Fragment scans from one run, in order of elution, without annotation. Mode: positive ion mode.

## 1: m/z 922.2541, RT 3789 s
strong (>30%): 237.0441
medium (5-30%): 607.1722 533.1449 519.1415 459.1790 445.1162 429.1484 385.1683 371.0613 355.0649 311.0521 281.0318 207.0177
weak (<5%): 837.7595 503.0999 340.9891 266.9865 237.8274

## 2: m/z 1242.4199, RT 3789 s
strong (>30%): 1225.2151 1198.7942 1184.8896 1183.9312 1182.9866 1084.0479 1055.9922 1020.7465 1017.7656 845.7268 825.9728 555.4723
medium (5-30%): 1181.2599 1142.8740 1131.8812 1037.1595 948.6149 837.6959

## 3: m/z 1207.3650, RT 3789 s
strong (>30%): 1189.9315 1151.0856 1148.9301 1147.6693 1143.9264 1135.2335 1096.2540 1094.9990 1059.2515 929.0719 339.2692
medium (5-30%): 1189.0634 1119.3621 669.8055 593.4781 462.2745 342.1100

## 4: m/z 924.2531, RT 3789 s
strong (>30%): 237.0793
medium (5-30%): 804.6271 800.9955 783.6740 709.5926 609.7576 560.3498 391.8887 287.9315 268.0215 239.0749 238.0796 223.0634 134.0551

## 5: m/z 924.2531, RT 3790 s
strong (>30%): 238.0239 237.0262
medium (5-30%): 906.9618 905.9747 609.1781 521.1642 459.2087 447.1736 446.1024 429.1320 387.1641 371.0955 355.0846 312.0822 311.1595 281.0899 239.0126 207.0715

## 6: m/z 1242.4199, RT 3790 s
strong (>30%): 1224.9847 1224.1361 1181.9244 1153.9568 814.4457
medium (5-30%): 1197.7452 1195.0098 1182.7898 1060.4664 1004.9547 968.6794 923.8910 914.7852 801.9672 751.4628 477.3404 370.4282 366.1512

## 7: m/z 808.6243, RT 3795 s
strong (>30%): 448.3120 420.2955 392.2469 389.2670
medium (5-30%): 790.6005 764.5751 749.5543 748.5876 667.6180 417.3465 361.2493
weak (<5%): 765.5590 623.5043 183.9844

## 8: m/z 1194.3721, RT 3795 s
strong (>30%): 1177.0603 1176.2708 1134.0673 1117.4446 892.8243 891.2762 432.1558 431.0656 430.0576 356.0678 355.2431 342.9611
medium (5-30%): 1162.6671 1116.7140 880.3630 504.2296 416.7725 267.9992

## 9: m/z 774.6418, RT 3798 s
strong (>30%): 633.6239 184.0035
medium (5-30%): 756.6741 731.5262 650.6230 390.2896
weak (<5%): 634.2466 632.9678

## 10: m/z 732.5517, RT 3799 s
strong (>30%): 715.6071 599.5350 435.3243 364.2493 184.0356
medium (5-30%): 714.5925 697.6493 627.5813 591.6052 437.3589 433.3304 420.3162 407.3134 392.2821 369.3049
weak (<5%): 393.3034 365.1733 313.2572

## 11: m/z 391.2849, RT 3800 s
strong (>30%): 279.0802 148.9799 113.0438
medium (5-30%): 373.3075 261.0944 166.9394

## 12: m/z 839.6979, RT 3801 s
strong (>30%): 780.6146 779.6953
medium (5-30%): 778.9305 698.6753 654.5971 183.9847
weak (<5%): 821.7233 792.5701 655.6487

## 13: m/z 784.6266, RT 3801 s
strong (>30%): 766.6886 725.5422 643.6402 395.3456 392.2963 390.2660
medium (5-30%): 724.7107 601.5660 599.5664 446.3455 421.3511 420.3195 418.2943 393.3337 391.0390 364.2635 184.0026
weak (<5%): 740.5992

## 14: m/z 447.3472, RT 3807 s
strong (>30%): 307.1627 289.0792 141.0585
medium (5-30%): 431.1139 148.9617 99.0831 85.1147

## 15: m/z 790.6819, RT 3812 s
strong (>30%): 183.9849
medium (5-30%): 772.7150 649.5226 605.5558 184.9790
weak (<5%): 747.5171 186.0036

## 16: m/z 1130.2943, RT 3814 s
strong (>30%): 446.0605 445.0544 430.0306 429.0516 372.0663 371.0108 355.9650 355.0206 342.0625 340.9366 280.9892 266.9624
medium (5-30%): 519.1666 504.2388 503.0154 324.9830 267.9562 250.8019

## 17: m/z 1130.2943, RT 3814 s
strong (>30%): 445.1102 429.1180 371.0786 355.1099 341.0311 267.0083
medium (5-30%): 519.1212 503.0891 415.0555 324.9788 281.1092 250.9418
weak (<5%): 1112.2374 593.1262 372.9001 326.9740 265.0935 248.9977

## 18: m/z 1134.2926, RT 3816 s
strong (>30%): 361.0304 359.0298 357.0700 356.0737 355.0686 299.0647 287.0102 285.0104 283.0492 282.0562
medium (5-30%): 821.3763 747.8081 556.1429 390.4525 242.0008 169.7944 149.0445 134.8872

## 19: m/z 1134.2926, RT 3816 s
strong (>30%): 448.1526 447.1111 446.1131 445.1202 432.0950 431.0882 430.0894 429.1784 373.0474 372.0538 371.0419 358.0834 357.0516 355.9984 355.0625 342.9832 340.9905 266.9441

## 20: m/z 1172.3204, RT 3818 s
strong (>30%): 1156.0614 1155.0281 1154.3730 1113.9188 1109.4331 1062.9088 814.7825 787.7992 717.8115
medium (5-30%): 1164.4762 1138.2310 1096.0808 1070.0632 1019.8195 944.0585 851.7588 758.3138 627.7537

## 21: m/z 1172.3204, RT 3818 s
strong (>30%): 1154.9052 1154.2690 1127.2284 1112.1166 1013.8567 1010.9930 989.6083 887.1089 856.6160 851.8698 835.6311
medium (5-30%): 1118.9835 1109.7976 1091.1493 1089.5785 1085.9717 920.9598 405.2888

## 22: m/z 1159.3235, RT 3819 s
strong (>30%): 1141.8781 1141.0454 996.7128 446.0190 445.0654 429.0347 372.0367 371.0877 356.1136 355.0866 341.9805 340.9771 281.0262
medium (5-30%): 1099.3571 898.6765 825.8724 324.9858 251.8836

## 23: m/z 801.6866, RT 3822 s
strong (>30%): 184.0065
medium (5-30%): 783.7150 660.6418 578.5725 577.6764 563.4391 562.4313 545.4001 544.4093 537.4153 536.3743 519.4628 518.4073
weak (<5%): 801.6931

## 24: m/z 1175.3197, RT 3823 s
strong (>30%): 1165.4598 1157.2682 1140.9840 1129.9017 1116.0833 1114.9462 1059.4110 1038.8323 910.3486 549.3541 503.1238 356.0971 281.0421
medium (5-30%): 986.2697 859.5754 811.5665 755.6615 321.1145

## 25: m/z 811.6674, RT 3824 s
strong (>30%): 752.6534 751.6753
medium (5-30%): 793.7393 670.6853 628.7357 184.0450
weak (<5%): 753.7018 750.7452

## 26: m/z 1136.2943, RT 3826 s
strong (>30%): 751.6105 718.1794 668.6385 580.8848 358.8371 323.9257 247.0223 232.0877 229.0936 199.9171 197.9279 184.0734 104.1224 99.8603

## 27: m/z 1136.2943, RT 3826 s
strong (>30%): 1118.8225 1118.0247 449.1642 448.1754 447.0817 433.0809 431.1629 375.1182 373.0912 371.1411 358.0289 357.0853 356.1428 355.0776 343.1256 341.0407
medium (5-30%): 432.0838 282.9841

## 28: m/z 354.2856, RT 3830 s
strong (>30%): 337.2399 175.0918 103.0726
medium (5-30%): 336.2101 267.0219

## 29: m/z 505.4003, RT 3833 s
strong (>30%): 496.9969 489.1772 488.3701 469.4872 460.2855 447.1260 445.4158 417.1622 343.1721 283.1050 282.1960 281.0239
medium (5-30%): 463.4662 459.5075 429.4170 418.0054 407.4638 406.7182

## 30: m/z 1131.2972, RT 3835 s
strong (>30%): 447.2586 446.2053 445.2418 431.0850 429.1068 373.1214 372.1629 371.1349 357.0574 356.1366 355.0912 341.1167 281.0479
medium (5-30%): 448.1580 430.1498 342.1230 282.1022 267.0421

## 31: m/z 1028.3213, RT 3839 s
strong (>30%): 237.0796
medium (5-30%): 311.0954 239.0762 238.0802

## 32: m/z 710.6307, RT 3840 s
strong (>30%): 665.5248
medium (5-30%): 692.6886 664.5892 647.5210 549.6014
weak (<5%): 693.7242 439.4140 438.4658

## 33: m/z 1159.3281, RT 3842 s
strong (>30%): 1144.1909 1143.1857 1101.9865 1101.2870 1097.7985 653.5652 519.1398 503.1451 447.5089 430.0505 429.1283 371.9765 371.1212 356.1053 355.1819 343.0687 341.9976 328.9370

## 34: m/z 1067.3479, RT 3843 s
strong (>30%): 1050.9617 1049.9725 1012.7180 1011.7104 1007.5020 986.9523 810.7068 786.6624 635.5018
medium (5-30%): 1032.9130 1008.2388 979.9562 965.0120 963.5116 956.5455 785.6348 729.0569 683.6777

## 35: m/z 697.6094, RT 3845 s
strong (>30%): 679.6671 599.6000 573.5112
medium (5-30%): 680.5591 661.4396 637.5541 623.6351 580.6533 574.5375 551.6044 441.4422 413.3512 411.4118 312.3412 311.2411
weak (<5%): 616.7278 577.5351 552.5756

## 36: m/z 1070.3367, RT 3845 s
strong (>30%): 1053.0056 1051.9801 503.1373 445.1069 429.1992 371.0466 355.0721 341.0272
medium (5-30%): 1010.8369 814.0845 667.3466 593.1865 519.3125 415.1299 325.0689 297.0821 281.1365 266.9875

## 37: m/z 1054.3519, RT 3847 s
strong (>30%): 1036.3668 995.3307 994.0139 977.3217 773.3981 772.3406 402.2728 355.0513
medium (5-30%): 1037.1831 966.2395 952.8979 823.8882 802.7305 503.1710 431.3195 430.4887 429.0825 403.3504

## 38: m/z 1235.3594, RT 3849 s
strong (>30%): 1217.2294 1186.2697
medium (5-30%): 1218.1097 1207.0309 1200.3918 1192.2485 1183.7820 1178.5958 1087.0892 1068.4259 1016.8390 829.4479 728.7525 624.4086 613.4543 600.7812 552.6111 356.2349

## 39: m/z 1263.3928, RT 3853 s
strong (>30%): 1201.5311 1187.3666 1186.4580 505.1482 503.2243 431.1485 430.3318 355.2757
medium (5-30%): 946.7639 798.6476 757.3870 519.8577 445.2841 443.1941 342.0676 323.0260 282.0827 281.0956

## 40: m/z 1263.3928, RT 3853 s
strong (>30%): 1186.1525 503.1920 430.1459 429.1145 356.0847
medium (5-30%): 1246.0813 1245.3220 1200.4749 1044.2629 1006.6992 830.3214 504.1219 446.2590 445.1365 371.0264 355.0347 341.0797 281.1424

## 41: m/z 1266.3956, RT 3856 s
strong (>30%): 1234.1449 1189.1022 1066.3895 650.4011 506.1641 431.1997 430.2242 340.9923 283.0181
medium (5-30%): 1132.1353 1097.2263 987.4863 507.2648 505.1092 503.0459 417.8338 417.0175 284.0759

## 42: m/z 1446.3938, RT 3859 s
strong (>30%): 873.5519 847.5662
medium (5-30%): 1394.1060 1358.2483 1323.9767 1228.1821 1036.7914 990.8920 877.2126 855.6075 849.6339 705.7651 599.6500 573.5447
weak (<5%): 874.4944 872.7404 821.6100 641.7738

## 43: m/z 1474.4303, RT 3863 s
strong (>30%): 875.5389 873.6233 601.5623
medium (5-30%): 874.5988 857.6276 855.5991 600.7118 599.6223
weak (<5%): 1418.9631 1386.3517 901.5718 754.9435

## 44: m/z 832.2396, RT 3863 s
strong (>30%): 355.0705 299.0623 281.0517 221.0847 149.0451
medium (5-30%): 429.0895 418.9964 415.0374 400.9854 359.0293 344.9771 341.0186 285.0102 239.0953 225.0432 167.0556
weak (<5%): 266.9993 184.0736

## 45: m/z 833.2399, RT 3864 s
strong (>30%): 357.0684 356.0713 355.0706 299.0624 285.0102 281.0519 221.0848 184.0736 149.0452
medium (5-30%): 417.0355 415.0376 359.0295 341.0187 301.0594 300.0632 283.0487 239.0953 225.0435

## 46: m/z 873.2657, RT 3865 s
strong (>30%): 854.9462 829.7377 814.7820 813.6241 731.6561 599.5040
medium (5-30%): 855.8743 830.6770 812.7655 774.6582 689.6484 616.6508 589.4635 575.6353 565.4575 275.2370 243.1865 184.0703

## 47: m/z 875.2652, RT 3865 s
strong (>30%): 832.7515 831.6714 734.7285 733.7238
medium (5-30%): 856.9751 601.6761
weak (<5%): 815.5227 712.7434

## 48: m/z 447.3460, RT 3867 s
strong (>30%): 289.1148 141.0525
medium (5-30%): 431.1479 307.1824 288.2592 99.0885 85.0972
weak (<5%): 148.9418

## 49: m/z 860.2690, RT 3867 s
strong (>30%): 841.8248 816.7192 801.5721 800.6709 773.5580 772.6023 675.5940 674.6121 355.1187
medium (5-30%): 843.7192 842.8073 817.7450 799.7102 719.7721 677.6672 653.6378 207.9459 184.1664

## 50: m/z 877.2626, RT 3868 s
strong (>30%): 736.6627 735.6241
medium (5-30%): 859.8092 841.8851 834.7471 833.7140 833.0216 831.8436 817.6283 621.8185 601.4847 595.5579 547.5527 184.0726
weak (<5%): 858.7766 733.8131 604.6541 578.4667

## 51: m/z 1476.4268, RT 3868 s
strong (>30%): 877.5587 876.4708 875.5674 874.6113 873.6066
medium (5-30%): 1413.0082 1040.2079 855.5967 603.6765 602.7345 601.6510 599.6593
weak (<5%): 683.7820 614.4412 574.7723 355.2035

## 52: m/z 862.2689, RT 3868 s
strong (>30%): 844.7463 803.6879 802.6268
medium (5-30%): 843.7771 817.3265 775.6350 774.6682 677.6141 676.5746 655.7806 616.6306 590.6448 589.6307 574.5632 564.6401 563.6736 207.9639 184.1882

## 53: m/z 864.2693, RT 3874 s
strong (>30%): 805.5857
medium (5-30%): 846.7635 845.7000 804.6603 801.8275 776.4690 681.6871
weak (<5%): 818.7189 783.6527 765.6450 679.6581 678.6222 592.5789 591.5214 576.6854 564.6136 549.7006 184.1442

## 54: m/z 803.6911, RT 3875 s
strong (>30%): 662.6300 183.9879
medium (5-30%): 785.7247 784.7083 760.5298 759.5825 185.9357 184.9673
weak (<5%): 547.5504

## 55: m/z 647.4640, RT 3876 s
strong (>30%): 647.4609
medium (5-30%): 441.2930 347.1785
weak (<5%): 592.4015 591.3981 442.2968 403.2412 385.2308 348.1815 291.1154 189.1644 147.1174

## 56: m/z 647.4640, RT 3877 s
strong (>30%): 591.4513 441.3408
medium (5-30%): 442.3061 385.2672 347.2104

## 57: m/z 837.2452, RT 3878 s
strong (>30%): 778.6338 777.6892 357.0681
medium (5-30%): 776.8969 506.1169 359.0766 358.0525 356.0904 355.0725 283.0428
weak (<5%): 653.6510 651.5908 507.0999 505.1741 432.1047 431.1180 282.0298 281.0393

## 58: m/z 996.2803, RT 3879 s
strong (>30%): 237.0103
medium (5-30%): 978.0542 681.3092 607.2152 533.1716 503.1650 459.0949 445.2003 429.0893 385.1315 371.0224 355.0822 341.0170 311.0406 280.9758 267.0526 207.0508
weak (<5%): 237.8432

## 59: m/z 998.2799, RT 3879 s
strong (>30%): 237.0795
medium (5-30%): 239.0765 238.0800
weak (<5%): 311.0972 223.0636

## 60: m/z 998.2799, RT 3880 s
strong (>30%): 237.9085 236.9702
medium (5-30%): 979.9192 836.8353 835.6997 683.2307 535.1237 459.1924 431.0556 429.0495 371.0318 357.0251 356.0104 355.0899 313.0590 312.0174 310.9835 239.0519

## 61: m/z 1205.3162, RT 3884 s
strong (>30%): 1161.9232 430.0915 429.2152 372.1433 371.1036 356.0886 355.0849
medium (5-30%): 1159.0450 924.0365 809.3726 520.0197 519.0836 504.1749 446.1649 416.1813 342.0025 341.0447 281.0771

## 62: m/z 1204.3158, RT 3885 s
strong (>30%): 519.2236 445.1017 429.1227 371.0720 355.0637 340.9467 281.0469
medium (5-30%): 1186.5900 1168.1346 1145.8359 1091.3427 939.9937 864.1418 854.5587 503.1166 326.9166 266.9907 250.8934

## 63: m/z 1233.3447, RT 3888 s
strong (>30%): 1216.1372 1215.0387 1175.0721 1100.9669 1041.8324 873.6174 740.4445 610.6021 503.1585 446.1450 429.1731 372.1030 355.2570
medium (5-30%): 1190.2183 1016.5021 961.8347 813.7419 341.0118

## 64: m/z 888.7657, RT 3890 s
strong (>30%): 843.7321 829.6860 601.5579 591.5109 589.5944 587.5009 575.5401
medium (5-30%): 888.7610 871.7704 870.8534 853.7998 843.1104 825.7651 705.7192 617.5596 615.5579 573.5964 563.5864

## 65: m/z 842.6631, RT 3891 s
strong (>30%): 184.0229
medium (5-30%): 824.8138 757.6619 657.6190
weak (<5%): 783.7346 701.6842 656.6210 586.6323 585.5889

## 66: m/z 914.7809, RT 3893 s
strong (>30%): 897.8109 896.8452 869.6780 855.6724 615.4782 589.5280 587.5048
medium (5-30%): 896.1244 879.7655 859.4263 854.9487 851.7695 617.5120 616.4980 613.4956 601.5662 599.5497 573.6123

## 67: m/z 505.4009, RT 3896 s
strong (>30%): 487.4012 460.3419 283.0555
medium (5-30%): 496.9810 489.0299 488.2506 470.3217 469.4060 459.4225 447.0638 445.3966 431.3827 417.1787 335.3355 284.1747 282.0693 281.1266 221.1075

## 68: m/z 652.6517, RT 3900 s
strong (>30%): 634.6528
medium (5-30%): 635.5244 607.5714
weak (<5%): 589.5914 311.3049 297.2890

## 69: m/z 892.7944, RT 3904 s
strong (>30%): 184.0736
weak (<5%): 125.0001

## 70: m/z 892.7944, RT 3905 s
strong (>30%): 829.7959 575.5269 573.5030 549.5168 547.4786
medium (5-30%): 874.8032 847.5946 811.7489 637.5306 611.5193 601.4782 591.6281 577.5984 183.9841
weak (<5%): 833.5854 829.0916 810.7589 707.6538

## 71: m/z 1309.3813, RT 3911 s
strong (>30%): 1260.3278
medium (5-30%): 1259.1934 1258.4062 1248.2251 1243.3276 775.4790 620.7188 502.9663 430.3298 429.1874 355.2258 341.0885 281.7574
weak (<5%): 1249.0502 1109.3119 1018.0527 911.6455 889.4415

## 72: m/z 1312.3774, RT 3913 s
strong (>30%): 1277.3979 1263.2754
medium (5-30%): 1294.2070 1286.0513 1282.2123 1275.3094 504.2819 503.0721 431.8392 371.1809 369.1154 355.9561

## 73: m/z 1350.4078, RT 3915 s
strong (>30%): 1233.8280 1021.9410 961.1920 786.0249 581.4618
medium (5-30%): 1319.3348 1220.8425 580.2073

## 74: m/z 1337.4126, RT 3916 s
strong (>30%): 1274.3502 1260.4264 504.2049 503.0724 429.2439 415.0111 356.1211 355.1796 341.1168 281.0562
medium (5-30%): 1206.9136 1128.2489 1052.3270 1049.3959 798.9863 325.1803 295.1792 282.1493

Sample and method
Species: Mus musculus
Acquired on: LTQ Orbitrap Velos Pro
Preparation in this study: Lung homogenized in ammonium bicarbonate; MPLEx chloroform/methanol extraction, lipid (organic) phase analysed by LC-MS/MS on LTQ Orbitrap Velos Pro, positive mode.
Sample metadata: material: lung; method: lipidomics LC-MS/MS positive mode, LTQ Orbitrap Velos Pro; time: 2 days
Data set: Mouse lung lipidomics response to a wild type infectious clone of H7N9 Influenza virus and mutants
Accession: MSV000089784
